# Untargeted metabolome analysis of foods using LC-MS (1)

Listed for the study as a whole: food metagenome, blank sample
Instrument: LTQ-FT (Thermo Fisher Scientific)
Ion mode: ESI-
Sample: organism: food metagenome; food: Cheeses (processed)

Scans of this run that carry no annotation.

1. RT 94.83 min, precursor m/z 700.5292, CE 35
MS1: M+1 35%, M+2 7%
> picco 281.214: 1000
> picco 418.362: 70
> picco 436.371: 213

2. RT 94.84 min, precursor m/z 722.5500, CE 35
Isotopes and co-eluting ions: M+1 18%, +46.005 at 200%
> picco 661.024: 132
> picco 661.643: 1000
> picco 662.572: 262

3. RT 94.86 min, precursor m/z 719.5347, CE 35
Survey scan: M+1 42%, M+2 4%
> picco 659.609: 1000
> picco 660.516: 24

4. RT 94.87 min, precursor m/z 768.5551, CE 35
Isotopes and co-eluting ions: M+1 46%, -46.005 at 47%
> picco 281.349: 22
> picco 283.302: 373
> picco 305.319: 1000
> picco 307.382: 149
> picco 480.409: 175
> picco 502.211: 21
> picco 700.390: 31

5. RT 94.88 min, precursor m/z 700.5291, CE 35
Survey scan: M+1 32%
> picco 279.188: 117
> picco 375.411: 54
> picco 418.406: 229
> picco 436.407: 1000
> picco 462.567: 27
> picco 654.598: 74
> picco 682.226: 48

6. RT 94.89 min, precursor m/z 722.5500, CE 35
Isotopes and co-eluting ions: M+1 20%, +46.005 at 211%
> picco 661.592: 1000
> picco 662.663: 233

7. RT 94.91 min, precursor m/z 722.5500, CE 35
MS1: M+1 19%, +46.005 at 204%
> picco 661.595: 1000
> picco 662.603: 218

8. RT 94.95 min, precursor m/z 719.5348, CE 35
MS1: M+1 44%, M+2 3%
> picco 660.583: 1000
> picco 661.637: 326

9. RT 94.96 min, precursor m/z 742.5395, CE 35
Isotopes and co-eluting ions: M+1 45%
> picco 279.318: 250
> picco 280.325: 80
> picco 281.311: 1000
> picco 282.336: 529
> picco 284.301: 35
> picco 478.377: 133
> picco 479.395: 88
> picco 480.343: 36

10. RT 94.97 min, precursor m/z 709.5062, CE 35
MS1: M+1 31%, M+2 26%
> picco 648.540: 36
> picco 659.671: 1000

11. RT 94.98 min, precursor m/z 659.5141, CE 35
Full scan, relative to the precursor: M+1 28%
> picco 350.217: 20
> picco 353.355: 36
> picco 361.389: 92
> picco 377.399: 21
> picco 403.258: 142
> picco 411.298: 93
> picco 421.410: 1000
> picco 447.654: 36
> picco 449.434: 285
> picco 556.295: 50
> picco 570.657: 483
> picco 588.624: 948
> picco 591.386: 58
> picco 605.219: 60
> picco 615.047: 73
> picco 641.299: 241
> picco 644.574: 26

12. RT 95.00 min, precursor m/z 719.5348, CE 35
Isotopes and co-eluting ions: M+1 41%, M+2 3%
> picco 660.522: 1000
> picco 661.594: 351

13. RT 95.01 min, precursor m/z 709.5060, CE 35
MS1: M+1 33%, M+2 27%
> picco 659.669: 1000

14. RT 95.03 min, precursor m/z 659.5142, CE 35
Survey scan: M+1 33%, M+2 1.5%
> picco 350.271: 34
> picco 372.399: 170
> picco 389.985: 67
> picco 421.390: 892
> picco 433.391: 41
> picco 449.484: 493
> picco 533.053: 78
> picco 570.584: 886
> picco 588.396: 1000
> picco 591.306: 44
> picco 597.360: 94
> picco 615.032: 30
> picco 618.522: 29
> picco 623.290: 109
> picco 626.794: 58
> picco 638.899: 29
> picco 641.402: 223
> picco 642.555: 157

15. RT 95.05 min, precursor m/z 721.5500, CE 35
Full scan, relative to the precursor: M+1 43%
> picco 660.583: 1000
> picco 661.614: 524

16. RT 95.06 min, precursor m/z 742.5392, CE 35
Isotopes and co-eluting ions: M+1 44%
> picco 279.283: 164
> picco 280.314: 75
> picco 281.278: 1000
> picco 282.311: 297
> picco 307.290: 33
> picco 478.312: 97
> picco 479.447: 34

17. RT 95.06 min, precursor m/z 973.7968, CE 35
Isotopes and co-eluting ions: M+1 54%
> picco 659.580: 1000
> picco 914.618: 30

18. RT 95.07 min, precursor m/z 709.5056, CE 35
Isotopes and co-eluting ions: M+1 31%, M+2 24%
> picco 659.584: 1000

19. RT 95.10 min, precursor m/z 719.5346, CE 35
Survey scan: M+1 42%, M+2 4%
> picco 659.583: 1000

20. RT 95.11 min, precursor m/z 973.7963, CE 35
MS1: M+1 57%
> picco 659.584: 1000
> picco 914.706: 28

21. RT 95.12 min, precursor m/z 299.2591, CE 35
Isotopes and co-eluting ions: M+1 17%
> picco 138.992: 31
> picco 141.125: 153
> picco 155.116: 59
> picco 253.278: 634
> picco 254.322: 125
> picco 281.299: 1000
> picco 282.275: 227

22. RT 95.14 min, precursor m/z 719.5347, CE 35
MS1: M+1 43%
> picco 659.578: 1000

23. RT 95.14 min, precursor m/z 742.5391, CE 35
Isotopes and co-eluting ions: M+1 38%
> picco 279.247: 190
> picco 281.275: 1000
> picco 283.333: 76
> picco 478.432: 106
> picco 480.526: 29

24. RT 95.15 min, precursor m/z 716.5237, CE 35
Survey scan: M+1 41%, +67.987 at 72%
> picco 253.288: 1000
> picco 255.253: 348
> picco 281.308: 926
> picco 283.255: 527
> picco 452.292: 93
> picco 478.403: 38
> picco 480.384: 162
> picco 680.418: 30
> picco 697.535: 78
> picco 698.479: 59

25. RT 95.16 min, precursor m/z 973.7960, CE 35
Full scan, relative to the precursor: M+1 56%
> picco 659.581: 1000
> picco 914.731: 32

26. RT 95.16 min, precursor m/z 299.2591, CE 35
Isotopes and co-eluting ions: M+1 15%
> picco 139.055: 24
> picco 141.056: 140
> picco 155.068: 40
> picco 253.298: 612
> picco 281.291: 1000
> picco 282.271: 241

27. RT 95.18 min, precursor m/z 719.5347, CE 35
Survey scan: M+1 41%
> picco 659.560: 1000
> picco 682.665: 28

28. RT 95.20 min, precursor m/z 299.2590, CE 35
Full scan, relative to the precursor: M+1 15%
> picco 139.145: 31
> picco 141.101: 138
> picco 155.188: 55
> picco 253.309: 543
> picco 254.291: 131
> picco 281.262: 1000
> picco 282.318: 211
> picco 297.238: 25

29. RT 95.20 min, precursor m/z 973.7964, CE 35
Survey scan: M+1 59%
> picco 299.328: 20
> picco 659.600: 1000
> picco 660.599: 107
> picco 914.764: 25

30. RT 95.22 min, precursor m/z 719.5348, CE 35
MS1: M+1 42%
> picco 659.593: 1000

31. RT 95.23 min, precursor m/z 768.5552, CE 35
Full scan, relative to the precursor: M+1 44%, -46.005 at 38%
> picco 281.324: 52
> picco 305.352: 1000
> picco 307.310: 149
> picco 478.446: 27
> picco 480.429: 118
> picco 700.578: 80

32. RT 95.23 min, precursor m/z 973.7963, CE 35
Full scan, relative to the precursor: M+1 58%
> picco 659.600: 1000
> picco 660.642: 107
> picco 914.700: 31

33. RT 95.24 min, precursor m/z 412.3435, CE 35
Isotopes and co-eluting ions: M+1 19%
> picco 129.993: 1000
> picco 254.088: 20
> picco 366.417: 339
> picco 367.769: 51
> picco 393.412: 38
> picco 394.361: 99

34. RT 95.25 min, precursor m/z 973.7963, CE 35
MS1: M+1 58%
> picco 299.230: 28
> picco 659.708: 557
> picco 660.631: 1000
> picco 661.558: 708
> picco 915.731: 32
> picco 916.773: 45

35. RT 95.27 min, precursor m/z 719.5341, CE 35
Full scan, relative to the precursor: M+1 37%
> picco 659.610: 1000
> picco 660.564: 20

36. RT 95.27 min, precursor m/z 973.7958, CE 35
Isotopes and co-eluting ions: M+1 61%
> picco 299.419: 22
> picco 659.585: 1000
> picco 660.616: 53
> picco 914.645: 32

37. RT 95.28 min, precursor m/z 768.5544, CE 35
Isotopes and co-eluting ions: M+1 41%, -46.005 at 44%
> picco 255.291: 25
> picco 261.284: 27
> picco 279.295: 41
> picco 282.777: 301
> picco 303.267: 42
> picco 307.251: 572
> picco 331.382: 51
> picco 332.269: 67
> picco 462.279: 105
> picco 478.363: 157
> picco 480.392: 1000
> picco 506.076: 37
> picco 700.510: 462
> picco 707.348: 76
> picco 724.730: 39
> picco 736.308: 51
> picco 749.571: 37
> picco 750.557: 62

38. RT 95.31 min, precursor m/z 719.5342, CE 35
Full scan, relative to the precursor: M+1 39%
> picco 659.583: 1000

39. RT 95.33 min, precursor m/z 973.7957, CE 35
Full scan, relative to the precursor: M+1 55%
> picco 299.358: 30
> picco 659.608: 610
> picco 660.613: 1000
> picco 661.650: 244
> picco 915.728: 37

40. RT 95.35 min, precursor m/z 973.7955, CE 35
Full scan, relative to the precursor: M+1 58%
> picco 299.374: 21
> picco 659.690: 634
> picco 660.622: 1000
> picco 661.676: 278
> picco 915.742: 38

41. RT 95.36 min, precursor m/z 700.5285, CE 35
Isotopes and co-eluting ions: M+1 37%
> picco 279.324: 34
> picco 281.274: 1000
> picco 418.427: 51
> picco 436.422: 169

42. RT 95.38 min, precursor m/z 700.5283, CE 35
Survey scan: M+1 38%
> picco 255.262: 26
> picco 279.320: 46
> picco 281.256: 1000
> picco 418.371: 45
> picco 436.414: 224

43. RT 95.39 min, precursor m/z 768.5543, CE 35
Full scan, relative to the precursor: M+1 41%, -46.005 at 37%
> picco 282.280: 20
> picco 283.305: 376
> picco 284.324: 136
> picco 305.276: 1000
> picco 306.302: 349
> picco 307.370: 137
> picco 308.282: 47
> picco 462.449: 25
> picco 480.330: 190
> picco 481.470: 36
> picco 701.555: 72

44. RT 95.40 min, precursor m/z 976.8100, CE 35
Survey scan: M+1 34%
> picco 299.311: 25
> picco 659.695: 92
> picco 660.726: 230
> picco 661.654: 1000
> picco 662.602: 370
> picco 916.648: 52

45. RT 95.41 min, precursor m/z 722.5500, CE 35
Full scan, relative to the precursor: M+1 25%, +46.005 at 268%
> picco 661.612: 1000
> picco 662.612: 316

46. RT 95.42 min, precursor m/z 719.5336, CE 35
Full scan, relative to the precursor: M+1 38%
> picco 660.567: 1000
> picco 661.588: 687

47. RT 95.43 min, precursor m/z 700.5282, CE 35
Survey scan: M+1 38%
> picco 255.177: 21
> picco 279.214: 48
> picco 281.231: 1000
> picco 418.502: 39
> picco 436.350: 244

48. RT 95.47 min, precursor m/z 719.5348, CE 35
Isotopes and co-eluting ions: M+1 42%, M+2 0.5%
> picco 659.751: 81
> picco 660.651: 1000
> picco 661.617: 594

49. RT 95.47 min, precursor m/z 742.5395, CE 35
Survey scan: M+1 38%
> picco 279.258: 216
> picco 281.324: 1000
> picco 282.332: 423
> picco 283.287: 51
> picco 308.346: 24
> picco 460.395: 22
> picco 478.372: 94
> picco 479.462: 52

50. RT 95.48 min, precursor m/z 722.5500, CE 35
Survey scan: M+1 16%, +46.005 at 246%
> picco 661.582: 1000
> picco 662.680: 197

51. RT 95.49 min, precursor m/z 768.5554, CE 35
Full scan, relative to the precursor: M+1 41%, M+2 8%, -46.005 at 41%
> picco 283.321: 400
> picco 284.312: 99
> picco 305.289: 1000
> picco 307.340: 114
> picco 308.351: 39
> picco 480.434: 107
> picco 481.449: 50
> picco 701.704: 53

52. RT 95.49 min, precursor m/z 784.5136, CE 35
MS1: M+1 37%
> picco 281.302: 38
> picco 415.325: 29
> picco 416.413: 20
> picco 417.298: 123
> picco 418.386: 32
> picco 419.364: 50
> picco 435.374: 27
> picco 454.237: 185
> picco 455.295: 92
> picco 697.457: 1000
> picco 698.463: 494
> picco 716.595: 21
> picco 717.509: 23
> picco 749.626: 21

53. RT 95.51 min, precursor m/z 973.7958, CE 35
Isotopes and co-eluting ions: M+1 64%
> picco 659.568: 1000
> picco 914.719: 26

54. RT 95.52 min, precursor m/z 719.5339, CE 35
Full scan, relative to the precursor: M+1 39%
> picco 660.545: 1000
> picco 661.622: 750
> picco 682.631: 26
> picco 683.614: 37
> picco 684.397: 23

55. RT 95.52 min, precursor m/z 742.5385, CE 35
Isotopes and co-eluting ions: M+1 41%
> picco 279.337: 131
> picco 280.276: 70
> picco 281.311: 1000
> picco 282.309: 392
> picco 478.352: 91
> picco 479.412: 65
> picco 480.343: 21
> picco 697.446: 29

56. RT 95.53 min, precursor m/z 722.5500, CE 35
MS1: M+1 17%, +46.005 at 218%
> picco 661.579: 1000
> picco 662.586: 309

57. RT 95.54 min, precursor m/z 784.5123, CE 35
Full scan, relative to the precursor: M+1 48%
> picco 281.289: 69
> picco 415.194: 48
> picco 417.299: 139
> picco 418.249: 23
> picco 419.304: 67
> picco 435.394: 30
> picco 454.265: 139
> picco 455.261: 54
> picco 697.434: 1000
> picco 698.534: 449
> picco 716.510: 27
> picco 749.754: 21

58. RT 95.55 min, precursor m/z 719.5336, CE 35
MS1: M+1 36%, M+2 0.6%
> picco 659.564: 1000

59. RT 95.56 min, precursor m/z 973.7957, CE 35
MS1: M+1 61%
> picco 659.570: 1000
> picco 914.711: 30

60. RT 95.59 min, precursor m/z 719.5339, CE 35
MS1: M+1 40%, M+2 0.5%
> picco 659.599: 1000

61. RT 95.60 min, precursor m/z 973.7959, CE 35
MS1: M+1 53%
> picco 299.390: 23
> picco 659.613: 1000
> picco 914.718: 32

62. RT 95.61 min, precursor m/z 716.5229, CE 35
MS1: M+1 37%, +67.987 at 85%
> picco 253.228: 1000
> picco 255.272: 353
> picco 279.252: 21
> picco 281.287: 958
> picco 283.345: 438
> picco 452.416: 131
> picco 480.385: 193
> picco 680.580: 56
> picco 697.577: 172
> picco 698.583: 67
> picco 699.345: 22

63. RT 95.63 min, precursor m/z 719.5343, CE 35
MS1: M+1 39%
> picco 659.582: 1000
> picco 682.560: 57
> picco 683.540: 23

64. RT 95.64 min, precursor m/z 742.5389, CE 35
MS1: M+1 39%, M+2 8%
> picco 279.213: 172
> picco 281.330: 1000
> picco 283.321: 80
> picco 307.356: 33
> picco 478.405: 93
> picco 696.637: 23

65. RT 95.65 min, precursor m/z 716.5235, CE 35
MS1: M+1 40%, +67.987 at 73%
> picco 253.241: 1000
> picco 255.321: 327
> picco 432.220: 21
> picco 452.400: 103
> picco 478.468: 35
> picco 480.483: 248
> picco 663.530: 25
> picco 680.616: 31
> picco 697.616: 177
> picco 698.787: 46

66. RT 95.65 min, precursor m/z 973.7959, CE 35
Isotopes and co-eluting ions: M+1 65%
> picco 659.581: 1000
> picco 660.580: 93
> picco 914.738: 35

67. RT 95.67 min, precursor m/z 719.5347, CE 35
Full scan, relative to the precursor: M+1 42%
> picco 659.591: 1000
> picco 660.619: 27
> picco 683.591: 23

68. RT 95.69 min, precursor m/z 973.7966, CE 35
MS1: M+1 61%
> picco 659.555: 1000
> picco 660.653: 336
> picco 748.436: 21
> picco 914.738: 23

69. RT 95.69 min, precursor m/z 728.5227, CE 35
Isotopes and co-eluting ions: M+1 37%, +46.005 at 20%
> picco 267.323: 120
> picco 269.276: 114
> picco 279.316: 304
> picco 281.348: 223
> picco 463.390: 30
> picco 464.292: 27
> picco 466.374: 31
> picco 681.418: 21
> picco 682.567: 1000
> picco 692.345: 22
> picco 700.374: 28
> picco 710.406: 176

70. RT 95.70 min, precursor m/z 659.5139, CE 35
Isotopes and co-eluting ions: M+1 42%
> picco 375.248: 112
> picco 403.447: 150
> picco 419.362: 94
> picco 421.378: 1000
> picco 445.369: 256
> picco 449.363: 135
> picco 461.442: 197
> picco 515.518: 133
> picco 570.441: 348
> picco 571.371: 176
> picco 585.383: 102
> picco 588.498: 976
> picco 613.373: 172
> picco 616.266: 272
> picco 621.032: 109
> picco 623.288: 208
> picco 640.517: 122
> picco 641.373: 271

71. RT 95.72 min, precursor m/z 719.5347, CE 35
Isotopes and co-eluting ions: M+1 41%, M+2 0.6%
> picco 659.586: 1000
> picco 660.684: 27
> picco 683.592: 24

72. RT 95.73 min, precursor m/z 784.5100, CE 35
> picco 279.316: 23
> picco 415.383: 55
> picco 417.387: 110
> picco 419.375: 40
> picco 435.422: 23
> picco 454.221: 303
> picco 697.412: 1000
> picco 716.511: 43
> picco 748.437: 47

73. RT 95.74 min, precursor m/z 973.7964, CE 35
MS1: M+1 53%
> picco 299.301: 26
> picco 659.583: 1000
> picco 660.589: 384
> picco 914.537: 47
> picco 915.675: 30

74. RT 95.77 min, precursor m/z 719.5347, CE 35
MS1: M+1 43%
> picco 659.614: 1000
> picco 660.627: 33
